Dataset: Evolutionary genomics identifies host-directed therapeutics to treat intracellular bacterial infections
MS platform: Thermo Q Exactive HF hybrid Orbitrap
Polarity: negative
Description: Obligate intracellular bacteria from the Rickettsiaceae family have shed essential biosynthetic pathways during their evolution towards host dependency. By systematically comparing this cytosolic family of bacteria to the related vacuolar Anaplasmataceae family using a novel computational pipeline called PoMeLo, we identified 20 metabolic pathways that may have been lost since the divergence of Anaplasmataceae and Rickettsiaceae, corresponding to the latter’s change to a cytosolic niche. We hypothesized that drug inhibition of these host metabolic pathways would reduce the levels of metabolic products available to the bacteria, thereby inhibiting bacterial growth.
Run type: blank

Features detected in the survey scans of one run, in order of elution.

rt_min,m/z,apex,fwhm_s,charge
11.50,873.7055,8.5e4,8,-
11.51,1133.9056,6.9e4,2,-
11.51,412.1226,7.1e4,6,-
11.51,363.2522,6.9e4,6,-
11.51,569.2288,6.8e4,9,-
11.51,473.2426,6.4e4,3,-
11.52,329.2488,1.1e5,8,-
11.52,483.3282,9.4e4,33,-
11.52,443.2834,8.7e4,16,-
11.52,426.9825,7.2e4,21,-
11.52,301.2174,7.2e4,25,-
11.52,806.6277,9.3e4,5,-
11.52,638.5092,8.9e4,23,-
11.53,1090.5893,9.3e4,4,-
11.53,612.3948,8.8e4,4,-
11.53,310.2835,8.7e4,32,-
11.53,517.3003,7.4e4,6,-
11.54,843.6527,1.1e5,10,-
11.55,993.6027,1.6e5,4,1
11.55,909.6839,1.1e5,12,-
11.55,419.2395,7.1e4,8,-
11.55,285.2709,7.0e4,15,-
11.55,634.3459,6.9e4,12,-
11.57,623.4901,8.4e4,24,-
11.57,408.1908,7.0e4,9,-
11.57,441.3223,6.8e4,9,-
11.57,509.3750,6.6e4,19,-
11.57,425.3641,6.7e4,8,-
11.57,667.5524,1.4e5,106,-
11.57,394.1750,7.7e4,12,-
11.57,460.3307,7.2e4,5,-
11.58,634.5063,6.9e4,9,-
11.59,257.2394,8.1e4,6,-
11.60,852.6078,9.4e4,24,-
11.60,621.4744,8.7e4,11,-
11.60,369.3011,8.0e4,2,-
11.60,874.7081,7.6e4,2,-
11.60,528.1670,6.9e4,3,-
11.60,988.7949,7.7e4,3,-
11.61,402.2940,7.0e4,2,-
11.61,425.2907,7.5e4,3,-
11.61,443.2834,6.5e4,3,-
11.62,957.7389,1.2e5,35,-
11.62,704.5566,7.7e4,10,-
11.63,583.3529,7.1e4,5,-
11.64,662.5379,8.7e4,14,-
11.64,305.0820,6.9e4,3,-
11.64,293.1429,6.6e4,3,-
11.65,391.2589,9.3e4,5,-
11.66,291.1997,6.9e4,3,-
11.66,351.2520,6.6e4,5,-
11.66,873.7045,8.3e4,5,1
11.67,1035.6921,1.0e5,26,-
11.67,626.5092,9.7e4,18,-
11.67,347.1509,7.7e4,3,-
11.67,416.0218,7.3e4,3,-
11.67,1101.8783,8.1e4,9,-
11.67,645.5323,6.7e4,9,-
11.68,286.1117,7.7e4,35,-
11.69,1034.6921,1.7e5,14,-
11.69,289.0871,7.0e4,7,-
11.69,1133.9054,6.6e4,5,-
11.69,941.7809,6.5e4,2,-
11.70,457.9888,9.1e4,12,-
11.70,361.9696,7.9e4,22,-
11.70,425.2913,7.7e4,10,-
11.70,663.5206,6.5e4,8,-
11.71,361.1260,8.7e4,14,-
11.72,619.4627,7.5e4,8,-
11.72,759.6179,6.7e4,3,-
11.72,558.3294,1.4e5,31,-
11.73,274.1814,7.4e4,9,-
11.73,425.3637,6.5e4,4,-
11.73,625.4512,9.1e4,16,-
11.73,696.4276,7.6e4,3,-
11.73,658.3678,6.8e4,7,-
11.73,438.2940,6.5e4,8,-
11.74,447.2711,8.0e4,22,-
11.74,457.1828,7.4e4,6,-
11.74,498.3083,6.9e4,13,-
11.75,939.7054,1.1e5,24,-
11.75,293.1952,7.6e4,3,-
11.76,919.6030,1.5e5,19,-
11.76,321.2105,6.7e4,2,-
11.76,1033.6897,1.6e5,35,-
11.76,910.6864,1.1e5,24,-
11.76,893.6833,9.0e4,10,-
11.77,394.1750,9.8e4,4,-
11.77,665.5371,1.9e5,56,-
11.77,408.1909,7.1e4,10,-
11.78,391.2589,9.8e4,4,-
11.78,402.2941,7.1e4,10,-
11.79,295.2643,8.9e4,13,-
11.79,873.7052,8.7e4,5,-
11.79,363.2522,8.6e4,19,-
11.79,763.5783,7.1e4,3,-
11.79,505.3972,8.5e4,4,-
11.80,461.1595,8.9e4,19,-
11.80,664.5535,7.2e4,4,-
11.80,390.2944,9.3e4,11,-
11.80,630.3696,9.0e4,20,-
11.80,704.5572,7.1e4,4,-
11.80,648.3717,6.9e4,3,-
11.80,335.2957,6.5e4,6,-
11.80,426.9824,6.4e4,4,-
11.81,412.1222,7.5e4,9,-
11.81,325.1955,6.8e4,2,-
11.81,305.0818,6.5e4,4,-
11.81,938.7046,2.4e5,40,-
11.81,759.6179,6.9e4,3,-
11.82,311.1790,8.5e4,4,-
11.82,223.9843,8.2e4,3,-
11.82,313.1745,7.8e4,5,-
11.82,396.2590,6.9e4,2,-
11.82,356.1716,6.8e4,6,-
11.83,559.3478,2.1e5,24,-
11.83,391.3185,9.7e4,3,-
11.83,439.2839,9.7e4,12,-
11.84,482.3331,1.3e5,15,-
11.84,634.3460,1.1e5,17,-
11.84,310.1767,6.5e4,15,-
11.85,279.1636,1.4e5,4,-
11.85,638.5089,1.1e5,23,-
11.85,333.2801,1.2e5,7,-
11.85,370.2441,1.2e5,16,-
11.85,510.3503,1.1e5,13,-
11.85,483.3280,1.0e5,10,-
11.85,763.5776,1.0e5,4,-
11.85,285.2706,8.1e4,7,-
11.85,991.6446,7.7e4,5,-
11.85,296.2311,7.3e4,2,-
11.85,583.3529,7.1e4,7,-
11.85,445.2217,6.6e4,6,-
11.86,493.3589,1.4e5,9,-
11.86,351.2519,9.3e4,6,-
11.86,373.1988,8.2e4,4,-
11.87,689.5370,1.0e5,13,-
11.87,253.2097,8.7e4,4,-
11.87,843.6519,8.4e4,16,-
11.87,394.1751,8.3e4,4,-
11.87,877.5555,8.0e4,6,1
11.88,433.2549,7.5e4,4,-
11.88,957.7389,1.0e5,3,-
11.88,473.2423,9.2e4,13,-
11.88,463.3096,8.6e4,19,-
11.88,658.3682,8.3e4,8,-
11.88,453.3957,8.2e4,6,-
11.88,614.3918,8.0e4,3,-
11.88,397.1484,7.9e4,5,-
11.88,634.5072,7.5e4,3,-
11.89,747.4313,1.1e5,11,-
11.89,232.1704,7.1e4,3,-
11.90,560.3502,9.9e4,21,-
11.90,313.9312,8.2e4,5,-
11.90,257.2393,8.1e4,8,-
11.90,293.1950,8.0e4,4,-
11.90,361.1259,7.8e4,9,-
11.90,423.4212,7.5e4,2,-
11.90,267.1439,7.5e4,7,-
11.91,481.3312,3.0e5,54,-
11.91,1243.8611,9.0e4,3,-
11.91,230.0488,8.7e4,3,-
11.91,623.4893,8.3e4,7,-
11.91,607.4590,8.2e4,3,-
11.91,394.1512,6.9e4,4,-
11.92,920.6053,1.2e5,15,-
11.92,599.5224,1.2e5,21,-
11.92,921.7160,8.4e4,4,-
11.92,223.0280,7.9e4,4,-
11.93,460.3307,9.8e4,9,-
11.93,789.4775,8.1e4,3,-
11.93,425.2913,6.6e4,4,-
11.93,301.7897,2.4e5,4,-
11.93,561.3038,2.2e5,28,-
11.93,1286.9104,1.6e5,4,-
11.93,409.2449,1.4e5,4,-
11.93,308.2677,1.2e5,11,-
11.93,255.2408,7.9e4,12,-
11.93,305.2156,7.9e4,15,-
11.94,633.3439,2.8e5,15,-
11.94,666.5405,1.1e5,14,-
11.94,391.1502,9.4e4,6,-
11.94,691.5395,9.3e4,4,-
11.94,451.3090,8.8e4,5,-
11.94,423.2760,8.3e4,4,-
11.94,509.3742,8.3e4,15,-
11.95,796.5991,1.2e5,9,-
11.95,831.6580,9.7e4,8,-
11.96,337.2364,1.6e5,39,-
11.96,626.5092,8.6e4,10,-
11.97,347.8608,1.4e5,9,-
11.97,636.5211,1.4e5,2,-
11.98,1095.8360,1.8e5,12,1
11.98,640.5250,1.3e5,18,-
11.98,353.2326,8.7e4,3,-
11.98,368.2470,2.9e5,40,-
11.98,896.6575,1.9e5,20,-
11.98,682.5718,1.5e5,15,-
11.98,654.5792,1.2e5,10,-
11.98,467.3050,1.1e5,15,-
